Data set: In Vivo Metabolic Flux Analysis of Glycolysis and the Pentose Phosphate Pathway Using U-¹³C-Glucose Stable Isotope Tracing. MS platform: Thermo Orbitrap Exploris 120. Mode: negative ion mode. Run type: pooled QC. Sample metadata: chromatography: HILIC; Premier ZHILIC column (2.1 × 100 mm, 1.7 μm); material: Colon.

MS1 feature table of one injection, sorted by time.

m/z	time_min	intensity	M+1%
912.325	4.41	8.7e5	31
177.040	4.41	3.6e5	-
928.299	4.41	2.8e5	55
777.225	4.41	2.4e5	61
648.674	4.41	2.1e5	54
89.024	4.42	1.7e6	-
78.959	4.42	9.9e5	-
118.051	4.42	9.1e5	-
770.301	4.42	6.8e5	26
832.328	4.42	6.4e5	18
209.155	4.42	4.5e5	-
168.078	4.42	3.0e5	-
520.123	4.42	2.5e5	-
321.083	4.42	2.4e5	-
375.154	4.42	2.3e5	-
656.226	4.42	2.3e5	-
171.006	4.42	1.0e6	-
152.996	4.42	8.9e5	-
319.091	4.42	8.7e5	11
203.087	4.42	7.3e5	-
257.043	4.42	7.3e5	-
154.062	4.42	6.9e5	-
428.109	4.42	6.5e5	14
243.077	4.42	5.2e5	-
78.958	4.42	3.9e5	-
348.087	4.42	2.6e5	-
197.022	4.42	2.2e5	-
202.079	4.42	1.3e6	13
114.020	4.42	1.2e6	-
191.020	4.42	1.2e6	15
147.030	4.42	8.5e5	-
832.301	4.42	5.1e5	-
1027.403	4.42	3.9e5	-
166.044	4.42	3.5e5	-
253.144	4.42	2.8e5	-
299.102	4.43	8.5e5	13
201.071	4.43	3.9e5	22
92.259	4.43	2.5e5	-
168.043	4.43	1.1e6	-
499.183	4.43	3.2e5	21
292.072	4.43	3.0e5	-
133.014	4.44	1.2e6	-
655.223	4.44	8.4e5	-
95.025	4.44	5.8e5	-
833.301	4.44	2.4e5	-
388.149	4.44	1.9e6	15
114.020	4.44	1.7e6	6
305.135	4.44	8.5e5	-
70.030	4.44	2.8e5	-
806.278	4.44	2.2e5	-
85.004	4.45	3.9e5	-
102.056	4.45	2.7e5	-
111.020	4.45	2.0e5	-
645.252	4.45	2.7e5	-
902.354	4.45	2.4e5	46
134.018	4.45	2.4e5	-
595.201	4.45	2.2e5	-
299.097	4.46	9.3e5	12
189.013	4.46	5.4e5	-
145.062	4.47	1.6e6	-
272.086	4.47	1.2e6	12
213.049	4.47	2.8e5	-
124.007	4.47	2.3e5	-
72.009	4.47	5.4e5	-
230.115	4.47	3.5e5	-
187.109	4.47	3.5e5	11
245.114	4.47	3.0e5	-
259.013	4.47	3.0e5	-
112.052	4.47	8.3e5	-
134.895	4.47	2.6e5	-
186.038	4.48	5.7e5	-
189.013	4.49	1.2e6	4
307.067	4.49	1.1e6	14
115.004	4.49	7.5e5	-
216.024	4.49	7.1e5	5
173.009	4.49	6.4e5	-
154.062	4.49	5.8e5	-
105.039	4.49	3.6e5	-
230.039	4.49	2.4e5	-
196.029	4.49	3.4e5	-
154.947	4.49	2.4e5	-
473.162	4.49	2.2e5	-
99.009	4.50	4.7e5	-
446.152	4.50	4.5e5	-
194.906	4.51	7.6e5	-
134.895	4.51	4.4e5	-
146.966	4.51	2.3e5	-
161.046	4.51	4.1e5	-
154.947	4.51	2.5e5	-
116.929	4.51	1.4e6	-
191.020	4.51	9.9e5	-
99.009	4.53	9.4e5	-
96.970	4.54	1.0e6	-
83.014	4.54	9.0e5	-
404.105	4.54	6.3e5	19
173.009	4.54	5.6e5	-
199.001	4.54	4.9e5	-
278.981	4.54	4.2e5	-
85.029	4.54	1.6e6	-
117.019	4.54	1.3e6	-
148.033	4.54	3.8e5	-
75.009	4.55	1.6e6	-
377.086	4.55	9.5e5	14
408.162	4.55	4.9e5	-
158.939	4.55	4.2e5	-
281.004	4.55	2.7e5	-
173.093	4.55	2.6e5	-
96.970	4.55	1.6e6	-
159.030	4.55	1.4e6	-
115.004	4.55	8.7e5	-
78.959	4.55	6.7e5	-
166.975	4.55	4.9e5	-
293.176	4.55	3.1e5	-
253.145	4.55	3.0e5	-
163.025	4.55	2.6e5	-
236.105	4.55	2.0e5	-
119.035	4.56	2.0e6	5
127.051	4.56	7.8e5	-
114.020	4.56	7.5e5	-
253.057	4.56	6.3e5	-
103.004	4.56	5.8e5	-
169.012	4.56	5.0e5	-
284.099	4.56	4.8e5	-
192.023	4.56	4.2e5	-
232.094	4.56	4.0e5	-
265.148	4.56	3.7e5	-
713.262	4.56	2.9e5	-
552.071	4.56	2.7e5	-
526.108	4.56	2.1e5	-
220.083	4.56	1.9e6	9
116.929	4.56	1.9e6	-
178.072	4.56	9.9e5	14
201.071	4.56	5.6e5	-
72.009	4.56	3.6e5	-
639.186	4.56	3.5e5	-
330.081	4.56	3.3e5	-
143.035	4.56	2.9e5	-
237.092	4.56	2.9e5	-
100.040	4.56	2.6e5	-
250.123	4.56	2.5e5	-
486.999	4.56	2.1e5	-
154.062	4.56	1.8e6	10
159.030	4.56	1.7e6	-
125.024	4.56	1.6e6	8
75.009	4.56	1.6e6	-
113.036	4.56	1.5e6	-
367.105	4.56	1.1e6	16
327.087	4.56	8.3e5	-
217.003	4.56	8.3e5	-
390.102	4.56	8.2e5	17
323.146	4.56	6.9e5	17
98.061	4.56	6.6e5	-
88.040	4.56	6.3e5	-
341.029	4.56	5.5e5	-
238.156	4.56	4.8e5	-
366.109	4.56	3.9e5	-
72.993	4.56	3.8e5	-
341.109	4.56	2.6e5	-
244.130	4.56	2.5e5	-
309.096	4.56	2.2e5	-
80.917	4.56	2.2e5	-
156.991	4.56	2.1e5	-
203.087	4.57	1.4e6	-
230.151	4.57	1.4e6	14
141.019	4.57	1.4e6	-
359.119	4.57	1.2e6	16
173.009	4.57	8.7e5	-
118.051	4.57	6.3e5	-
298.024	4.57	5.0e5	-
160.062	4.57	3.5e5	-
113.024	4.57	3.5e5	-
299.136	4.57	3.2e5	-
449.189	4.57	3.1e5	-
504.263	4.57	2.4e5	-
95.025	4.57	2.4e5	-
221.012	4.57	2.3e5	-
298.130	4.57	2.2e5	-
193.035	4.57	2.0e5	-
73.029	4.57	8.8e5	-
97.029	4.57	6.1e5	-
230.530	4.57	5.8e5	-
152.996	4.57	3.9e5	-
417.571	4.57	3.3e5	-
222.062	4.57	3.0e5	-
168.078	4.57	3.0e5	-
209.030	4.57	2.9e5	-
606.263	4.57	2.5e5	-
305.023	4.58	4.6e5	-
223.020	4.58	2.9e5	-
78.919	4.58	2.1e5	-
234.976	4.58	2.4e5	-
201.025	4.59	3.7e5	-
85.004	4.60	4.1e5	-
116.072	4.60	4.6e5	6
145.014	4.60	2.5e5	-
146.966	4.61	3.1e5	-
117.020	4.61	2.6e5	-
134.047	4.61	2.1e5	-
261.029	4.63	2.2e5	-
234.984	4.63	2.0e5	-
